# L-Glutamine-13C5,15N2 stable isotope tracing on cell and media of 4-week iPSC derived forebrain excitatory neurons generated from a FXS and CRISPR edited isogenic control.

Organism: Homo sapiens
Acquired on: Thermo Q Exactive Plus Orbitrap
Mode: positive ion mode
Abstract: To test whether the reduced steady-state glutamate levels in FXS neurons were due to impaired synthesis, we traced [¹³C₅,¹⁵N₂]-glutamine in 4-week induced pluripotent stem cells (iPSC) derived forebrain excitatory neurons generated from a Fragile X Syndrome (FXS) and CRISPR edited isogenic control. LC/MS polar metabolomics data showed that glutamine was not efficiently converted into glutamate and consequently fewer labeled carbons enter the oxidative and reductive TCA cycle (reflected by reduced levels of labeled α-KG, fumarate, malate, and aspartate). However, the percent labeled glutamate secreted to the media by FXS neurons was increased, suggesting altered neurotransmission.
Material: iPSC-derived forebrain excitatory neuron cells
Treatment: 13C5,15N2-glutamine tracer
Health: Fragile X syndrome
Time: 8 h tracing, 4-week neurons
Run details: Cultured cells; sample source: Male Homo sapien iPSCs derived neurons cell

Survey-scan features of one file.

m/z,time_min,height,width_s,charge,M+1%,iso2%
206.058,2.37,1.6e5,9,-,-,-
182.058,2.37,1.5e5,7,-,-,-
371.227,2.37,1.4e5,9,-,-,-
122.097,2.37,9.6e4,36,-,-,-
405.199,2.37,7.4e4,6,-,-,-
343.295,2.37,7.4e4,6,-,-,-
245.101,2.37,7.3e4,7,-,-,-
327.201,2.40,5.5e5,7,-,-,-
295.157,2.40,3.7e5,9,-,-,-
171.186,2.40,2.1e5,29,-,-,-
200.128,2.40,2.0e5,13,-,-,-
408.159,2.40,1.7e5,20,-,-,-
439.137,2.40,1.5e5,6,-,-,-
251.139,2.40,1.2e5,7,-,-,-
277.147,2.40,7.7e4,6,-,-,-
117.091,2.40,7.5e4,10,-,-,-
186.113,2.42,3.4e5,30,-,-,-
317.150,2.42,2.9e5,6,-,-,-
212.165,2.42,2.8e5,7,-,-,-
187.144,2.42,1.7e5,23,-,-,-
253.165,2.42,1.5e5,7,-,-,-
230.175,2.42,1.2e5,27,-,-,-
261.121,2.42,8.9e4,26,-,-,-
265.129,2.44,7.2e5,7,-,-,-
225.999,2.44,6.6e5,7,-,-,-
251.131,2.44,4.7e5,7,-,-,-
184.061,2.44,4.3e5,9,-,-,-
691.187,2.44,3.7e5,4,-,-,-
460.218,2.44,2.8e5,7,-,-,-
305.157,2.44,2.1e5,6,-,-,-
172.097,2.44,2.1e5,92,-,-,-
396.158,2.44,1.9e5,7,-,-,-
197.129,2.44,1.0e5,33,-,-,-
216.160,2.44,7.9e4,7,-,-,-
152.107,2.44,6.7e4,89,-,-,-
283.165,2.47,9.7e5,7,-,-,-
256.175,2.47,9.5e5,7,-,-,-
240.123,2.47,9.5e5,7,-,-,-
180.102,2.47,7.5e5,9,-,-,-
550.162,2.47,5.4e5,6,-,-,-
261.069,2.47,5.2e5,6,-,-,-
340.259,2.47,4.9e5,7,-,-,-
478.162,2.47,4.8e5,6,-,-,-
500.185,2.47,4.7e5,6,-,-,-
402.212,2.47,4.3e5,6,-,-,-
488.183,2.47,4.1e5,4,-,-,-
274.107,2.47,3.9e5,4,-,-,-
174.149,2.47,3.5e5,9,-,-,-
133.086,2.47,2.6e5,7,-,-,-
232.097,2.47,2.5e5,7,-,-,-
279.134,2.47,2.3e5,9,-,-,-
233.121,2.47,2.3e5,7,-,-,-
261.131,2.47,2.1e5,6,-,-,-
402.233,2.47,2.0e5,6,-,-,-
453.343,2.47,1.9e5,10,-,-,-
198.149,2.47,1.8e5,7,-,-,-
140.107,2.47,1.6e5,13,-,-,-
274.165,2.47,1.6e5,7,-,-,-
281.150,2.47,1.5e5,4,-,-,-
210.113,2.47,1.2e5,9,-,-,-
282.115,2.47,1.2e5,14,-,-,-
230.139,2.47,1.2e5,17,-,-,-
118.032,2.47,1.2e5,10,-,-,-
89.060,2.47,1.1e5,19,-,-,-
238.108,2.47,1.1e5,6,-,-,-
99.075,2.47,1.1e5,65,-,-,-
204.124,2.47,1.0e5,14,-,-,-
218.139,2.47,9.4e4,9,-,-,-
128.144,2.47,9.4e4,86,-,-,-
176.107,2.47,8.7e4,7,-,-,-
198.113,2.49,6.5e5,10,-,-,-
360.134,2.49,4.8e5,7,1,17,-
611.161,2.49,4.8e5,7,1,29,-
497.159,2.49,3.3e5,13,1,24,-
452.185,2.49,2.9e5,11,-,-,-
189.094,2.49,2.8e5,7,-,-,-
284.206,2.49,2.3e5,9,-,-,-
195.088,2.49,1.8e5,9,-,-,-
617.169,2.49,1.8e5,14,-,-,-
145.076,2.49,1.5e5,13,-,-,-
358.207,2.49,1.4e5,11,-,-,-
313.176,2.49,1.2e5,26,-,-,-
201.160,2.49,1.2e5,37,-,-,-
229.119,2.49,1.2e5,20,-,-,-
228.123,2.49,1.1e5,93,-,-,-
313.118,2.49,1.1e5,7,-,-,-
338.123,2.49,9.2e4,26,-,-,-
207.124,2.49,8.7e4,101,-,-,-
183.113,2.49,6.9e4,13,-,-,-
227.175,2.52,2.7e5,26,-,-,-
212.091,2.52,1.2e5,60,-,-,-
749.242,2.52,1.0e5,23,-,-,-
128.791,2.52,8.7e4,7,-,-,-
214.108,2.52,7.2e4,40,-,-,-
330.191,2.52,7.1e4,14,-,-,-
120.066,2.54,6.5e4,40,-,-,-
251.160,2.56,4.1e5,36,-,-,-
190.108,2.56,2.9e5,27,-,-,-
306.124,2.56,2.1e5,16,-,-,-
758.260,2.56,2.0e5,13,-,-,-
